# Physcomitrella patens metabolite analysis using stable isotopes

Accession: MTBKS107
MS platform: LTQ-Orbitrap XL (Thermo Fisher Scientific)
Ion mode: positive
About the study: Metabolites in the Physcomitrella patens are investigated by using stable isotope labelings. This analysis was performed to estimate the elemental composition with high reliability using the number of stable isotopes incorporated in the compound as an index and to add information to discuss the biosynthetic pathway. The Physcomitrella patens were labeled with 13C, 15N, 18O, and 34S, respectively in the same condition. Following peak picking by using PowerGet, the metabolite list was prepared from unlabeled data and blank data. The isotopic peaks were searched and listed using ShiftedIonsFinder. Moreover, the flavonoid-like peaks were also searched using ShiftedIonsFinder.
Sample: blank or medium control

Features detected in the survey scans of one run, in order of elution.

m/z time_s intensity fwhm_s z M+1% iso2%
548.364 1249 4.1e4 10 1 22 -
503.306 1249 2.9e4 10 1 22 -
113.964 1249 2.9e4 551 - - -
195.088 1251 1.7e5 15 - - -
171.149 1251 1.5e5 21 - - -
158.003 1251 1.0e5 44 - - -
110.020 1251 6.2e4 46 - - -
141.959 1251 5.4e4 46 - - -
195.088 1259 1.6e5 21 - - -
534.312 1270 2.3e4 13 1 19 -
171.149 1275 1.4e5 82 - - -
564.359 1275 1.3e5 10 1 23 -
158.961 1275 5.5e4 20 - - -
592.390 1275 3.1e4 10 1 32 -
547.333 1275 2.3e4 10 1 26 -
129.127 1282 9.1e4 8 - - -
111.117 1282 8.9e4 8 - - -
147.138 1285 3.5e4 13 - - -
112.120 1285 2.0e4 13 - - -
130.131 1287 1.8e4 10 - - -
186.956 1290 8.9e4 458 - - -
158.961 1290 5.7e4 339 1 4 -
141.959 1290 5.2e4 15 1 3 -
287.233 1292 3.8e4 15 1 17 -
306.999 1292 2.3e4 292 1 13 -
262.165 1292 1.5e4 188 - - -
195.088 1295 1.6e5 23 - - -
608.385 1298 6.0e4 13 1 30 -
578.338 1298 1.7e4 13 - - -
190.071 1305 2.1e4 258 - - -
195.088 1310 1.6e5 227 - - -
188.128 1313 4.2e4 10 - - -
233.186 1313 3.1e4 13 1 13 -
170.118 1313 1.5e4 10 - - -
652.411 1321 1.8e4 10 - - -
318.191 1329 3.3e4 106 1 16 -
171.149 1342 1.2e5 34 - - -
129.127 1360 2.4e4 13 - - -
102.128 1367 2.0e4 106 - - -
262.172 1373 3.9e4 183 - - -
171.149 1375 1.1e5 10 - - -
306.191 1383 6.2e4 100 - - -
154.119 1383 5.9e4 178 - - -
171.149 1411 1.2e5 88 - - -
320.207 1424 1.7e4 644 - - -
217.191 1427 8.3e4 18 1 12 -
172.133 1427 6.4e4 18 1 10 -
430.244 1427 2.3e4 13 - - -
296.243 1442 5.1e4 28 1 17 -
251.185 1445 3.1e4 31 1 12 -
380.228 1494 2.2e4 116 - - -
352.233 1509 6.0e4 175 1 16 -
182.985 1512 9.7e4 31 - - -
266.196 1512 1.6e4 23 - - -
294.191 1514 5.9e4 170 1 16 -
145.122 1530 1.7e4 13 - - -
127.112 1530 1.4e4 13 - - -
182.985 1537 8.6e4 38 - - -
368.228 1555 2.3e4 134 1 17 -
300.181 1555 1.7e4 92 - - -
195.088 1558 1.4e5 92 - - -
171.149 1558 1.1e5 392 - - -
246.170 1558 2.2e4 79 1 13 -
182.985 1573 8.1e4 54 - - -
163.133 1581 3.2e5 8 1 10 -
208.191 1583 9.5e4 15 1 11 -
107.070 1583 3.2e4 15 - - -
180.159 1583 2.2e4 10 - - -
354.285 1606 3.2e4 28 1 17 -
302.196 1609 3.3e4 104 1 20 -
309.227 1609 1.9e4 33 - - -
280.212 1614 2.1e4 26 1 15 -
436.309 1624 1.6e4 226 - - -
252.217 1627 1.6e6 12 1 13 1
207.159 1627 5.7e5 12 1 11 1
224.186 1627 2.2e5 12 1 11 -
151.096 1627 2.5e4 15 - - -
280.248 1627 1.7e4 12 - - -
274.201 1649 3.5e4 205 1 17 -
290.196 1662 6.0e4 180 - - -
288.181 1662 2.4e4 659 1 20 -
296.243 1667 3.1e4 13 1 15 -
251.185 1667 1.6e4 20 - - -
280.227 1685 5.8e4 10 - - -
219.174 1687 2.1e4 10 - - -
110.020 1695 6.6e4 440 - - -
111.020 1695 2.8e4 208 - - -
272.186 1700 1.7e4 137 1 17 -
304.212 1702 1.9e4 267 - - -
195.088 1720 1.0e5 194 - - -
434.293 1720 2.6e4 213 - - -
294.243 1722 2.2e4 10 - - -
378.249 1725 1.7e4 434 1 20 -
127.100 1728 1.4e4 36 - - -
364.233 1733 4.0e4 690 1 18 -
262.172 1733 4.0e4 43 - - -
182.985 1735 1.3e5 218 1 7 -
154.119 1735 7.2e4 36 1 4 -
141.959 1735 6.5e4 162 - - -
102.128 1735 3.7e4 21 - - -
